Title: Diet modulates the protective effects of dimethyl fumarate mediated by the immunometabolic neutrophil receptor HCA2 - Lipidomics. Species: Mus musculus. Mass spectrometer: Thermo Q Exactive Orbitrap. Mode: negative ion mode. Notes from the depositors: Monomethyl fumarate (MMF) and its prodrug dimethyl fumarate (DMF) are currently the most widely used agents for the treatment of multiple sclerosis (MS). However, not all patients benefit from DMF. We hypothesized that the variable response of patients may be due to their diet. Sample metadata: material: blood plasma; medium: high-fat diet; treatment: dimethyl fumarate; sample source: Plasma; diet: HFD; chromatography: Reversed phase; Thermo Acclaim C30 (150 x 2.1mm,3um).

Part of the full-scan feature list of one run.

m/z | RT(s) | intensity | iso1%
1469.951 | 1159 | 4.0e4 | 114
1013.829 | 1162 | 1.1e5 | 68
1081.811 | 1162 | 3.8e4 | 88
565.558 | 1164 | 4.3e4 | -
999.724 | 1167 | 2.2e5 | 75
992.810 | 1167 | 1.0e5 | 61
988.728 | 1167 | 7.6e4 | 58
619.906 | 1167 | 4.6e4 | -
1019.829 | 1170 | 8.1e4 | 35
598.854 | 1170 | 4.3e4 | -
686.426 | 1172 | 2.3e5 | 49
676.398 | 1172 | 2.1e5 | 41
714.458 | 1172 | 1.4e5 | 50
704.429 | 1172 | 1.2e5 | 49
658.395 | 1172 | 1.2e5 | 38
648.366 | 1172 | 1.1e5 | 41
742.490 | 1172 | 8.4e4 | 44
732.460 | 1172 | 7.9e4 | 52
700.479 | 1172 | 6.3e4 | 41
666.369 | 1172 | 5.8e4 | 38
1117.892 | 1172 | 5.6e4 | 83
700.443 | 1172 | 5.6e4 | 45
694.401 | 1172 | 4.6e4 | -
770.521 | 1172 | 4.2e4 | 59
666.842 | 1172 | 4.1e4 | -
760.492 | 1172 | 4.0e4 | 51
792.864 | 1175 | 3.8e5 | 16
860.852 | 1175 | 2.7e5 | -
806.880 | 1175 | 2.2e5 | -
928.840 | 1175 | 2.0e5 | -
874.868 | 1175 | 1.9e5 | -
996.827 | 1175 | 1.6e5 | -
942.855 | 1175 | 1.6e5 | -
782.835 | 1175 | 1.3e5 | 15
850.823 | 1175 | 1.1e5 | -
918.811 | 1175 | 9.1e4 | -
1078.832 | 1175 | 7.8e4 | 22
796.851 | 1175 | 7.8e4 | -
766.864 | 1175 | 7.1e4 | -
932.827 | 1175 | 6.0e4 | -
888.884 | 1175 | 5.1e4 | -
956.871 | 1175 | 5.0e4 | -
809.854 | 1175 | 4.9e4 | -
762.853 | 1175 | 4.5e4 | -
830.842 | 1175 | 4.5e4 | -
712.892 | 1175 | 4.4e4 | -
905.068 | 1175 | 4.1e4 | -
848.868 | 1175 | 3.9e4 | -
394.891 | 1177 | 4.0e4 | -
994.823 | 1179 | 6.4e4 | 75
534.927 | 1182 | 3.8e5 | 11
548.943 | 1182 | 6.7e4 | -
582.882 | 1182 | 4.0e4 | -
452.923 | 1184 | 3.8e5 | -
384.936 | 1184 | 1.7e5 | -
316.948 | 1184 | 1.7e5 | -
1044.839 | 1184 | 1.2e5 | 68
537.903 | 1184 | 1.0e5 | -
630.889 | 1184 | 9.2e4 | -
512.879 | 1184 | 6.4e4 | -
1449.981 | 1184 | 5.3e4 | 85
551.917 | 1184 | 4.0e4 | -
469.914 | 1184 | 3.9e4 | -
656.888 | 1187 | 7.6e5 | 12
724.876 | 1187 | 5.5e5 | -
602.915 | 1187 | 4.8e5 | 14
670.903 | 1187 | 3.6e5 | -
738.892 | 1187 | 2.8e5 | -
510.882 | 1187 | 2.1e5 | -
714.847 | 1187 | 1.7e5 | -
605.891 | 1187 | 1.1e5 | 16
698.876 | 1187 | 8.2e4 | -
673.879 | 1187 | 7.9e4 | 23
684.918 | 1187 | 7.8e4 | -
648.857 | 1187 | 7.8e4 | -
564.938 | 1187 | 7.4e4 | -
701.103 | 1187 | 7.0e4 | 29
632.927 | 1187 | 6.9e4 | -
524.898 | 1187 | 6.7e4 | -
741.867 | 1187 | 6.3e4 | 33
700.915 | 1187 | 6.1e4 | -
820.896 | 1187 | 6.1e4 | -
562.900 | 1187 | 5.8e4 | -
837.080 | 1187 | 5.3e4 | 30
496.950 | 1187 | 4.7e4 | -
694.865 | 1187 | 4.3e4 | -
604.872 | 1187 | 4.2e4 | -
626.877 | 1187 | 4.1e4 | -
644.904 | 1187 | 3.8e4 | -
466.939 | 1190 | 1.6e5 | 10
398.951 | 1190 | 4.4e4 | -
533.531 | 1193 | 1.0e5 | 34
1070.853 | 1193 | 4.1e4 | 85
1046.853 | 1195 | 8.0e4 | 54
848.773 | 1195 | 4.2e4 | -
976.837 | 1198 | 1.1e5 | 71
1092.904 | 1198 | 1.1e5 | -
1118.924 | 1201 | 4.5e4 | -
1066.890 | 1204 | 1.2e5 | 65
616.930 | 1204 | 1.0e5 | -
796.742 | 1204 | 4.5e4 | 61
578.870 | 1206 | 2.6e5 | 10
646.858 | 1206 | 2.2e5 | -
592.886 | 1206 | 9.7e4 | -
633.115 | 1206 | 9.5e4 | -
660.875 | 1206 | 8.6e4 | -
728.863 | 1206 | 8.3e4 | -
725.878 | 1206 | 7.7e4 | -
752.905 | 1206 | 7.4e4 | -
769.091 | 1206 | 6.3e4 | -
716.843 | 1206 | 6.2e4 | -
442.895 | 1206 | 5.6e4 | -
671.907 | 1206 | 4.8e4 | -
784.831 | 1206 | 4.7e4 | -
1054.783 | 1206 | 4.1e4 | -
780.878 | 1206 | 4.0e4 | -
568.841 | 1206 | 3.9e4 | -
646.941 | 1206 | 3.8e4 | -
1119.907 | 1209 | 2.6e5 | 77
1187.894 | 1209 | 9.3e4 | 69
1255.881 | 1209 | 4.7e4 | 73
1093.893 | 1212 | 1.9e5 | 68
1161.880 | 1212 | 5.4e4 | 81
1425.979 | 1212 | 4.8e4 | 79
1451.995 | 1212 | 4.7e4 | 94
1022.855 | 1212 | 4.2e4 | 60
1002.852 | 1214 | 6.0e4 | -
429.151 | 1217 | 9.2e4 | 24
1080.904 | 1220 | 5.7e4 | -
409.311 | 1220 | 4.3e4 | -
925.751 | 1222 | 2.1e5 | 67
1390.052 | 1222 | 1.2e5 | 75
899.735 | 1222 | 1.0e5 | -
978.850 | 1225 | 4.7e5 | -
975.767 | 1225 | 3.9e4 | 64
1081.895 | 1228 | 4.1e4 | 74
952.835 | 1230 | 4.4e5 | 67
954.849 | 1230 | 3.4e5 | 62
1094.922 | 1230 | 1.7e5 | -
1107.907 | 1230 | 6.8e4 | 63
593.589 | 1230 | 4.5e4 | 42
1162.908 | 1230 | 4.3e4 | -
1015.834 | 1230 | 4.2e4 | 69
714.457 | 1233 | 1.2e5 | 46
686.426 | 1233 | 1.1e5 | 38
704.428 | 1233 | 9.9e4 | -
676.397 | 1233 | 8.3e4 | 47
742.488 | 1233 | 6.4e4 | 53
658.394 | 1233 | 5.4e4 | 43
796.848 | 1233 | 5.2e4 | -
732.459 | 1233 | 5.0e4 | 43
945.827 | 1233 | 4.3e4 | -
770.520 | 1233 | 4.2e4 | 41
666.368 | 1233 | 4.1e4 | -
694.399 | 1233 | 4.0e4 | -
648.366 | 1233 | 4.0e4 | -
656.886 | 1236 | 5.5e5 | 10
602.914 | 1236 | 4.1e5 | 13
724.874 | 1236 | 3.6e5 | 12
534.926 | 1236 | 3.6e5 | 12
452.923 | 1236 | 3.5e5 | 9
928.836 | 1236 | 2.9e5 | 47
670.902 | 1236 | 2.6e5 | -
578.870 | 1236 | 2.2e5 | 12
792.861 | 1236 | 2.1e5 | -
738.889 | 1236 | 2.0e5 | -
510.882 | 1236 | 2.0e5 | 10
646.857 | 1236 | 1.7e5 | -
384.935 | 1236 | 1.5e5 | -
378.153 | 1236 | 1.5e5 | 36
316.948 | 1236 | 1.4e5 | -
860.849 | 1236 | 1.4e5 | -
806.877 | 1236 | 1.3e5 | -
714.845 | 1236 | 1.3e5 | -
874.864 | 1236 | 9.7e4 | -
616.930 | 1236 | 8.9e4 | -
537.901 | 1236 | 8.7e4 | -
592.885 | 1236 | 8.4e4 | -
605.889 | 1236 | 8.4e4 | -
1427.994 | 1236 | 7.7e4 | 105
996.821 | 1236 | 7.1e4 | -
782.832 | 1236 | 7.0e4 | -
918.807 | 1236 | 6.6e4 | 31
660.873 | 1236 | 6.6e4 | -
630.887 | 1236 | 6.4e4 | -
1454.009 | 1236 | 6.3e4 | 84
564.937 | 1236 | 5.8e4 | -
850.820 | 1236 | 5.7e4 | -
561.562 | 1236 | 5.4e4 | -
1010.838 | 1236 | 5.3e4 | -
698.874 | 1236 | 5.0e4 | -
769.089 | 1236 | 4.8e4 | -
728.860 | 1236 | 4.8e4 | -
1461.857 | 1236 | 4.8e4 | 90
752.904 | 1236 | 4.6e4 | -
442.894 | 1236 | 4.6e4 | -
1064.812 | 1236 | 4.6e4 | -
932.821 | 1236 | 4.3e4 | -
619.904 | 1236 | 4.1e4 | -
837.077 | 1236 | 4.1e4 | -
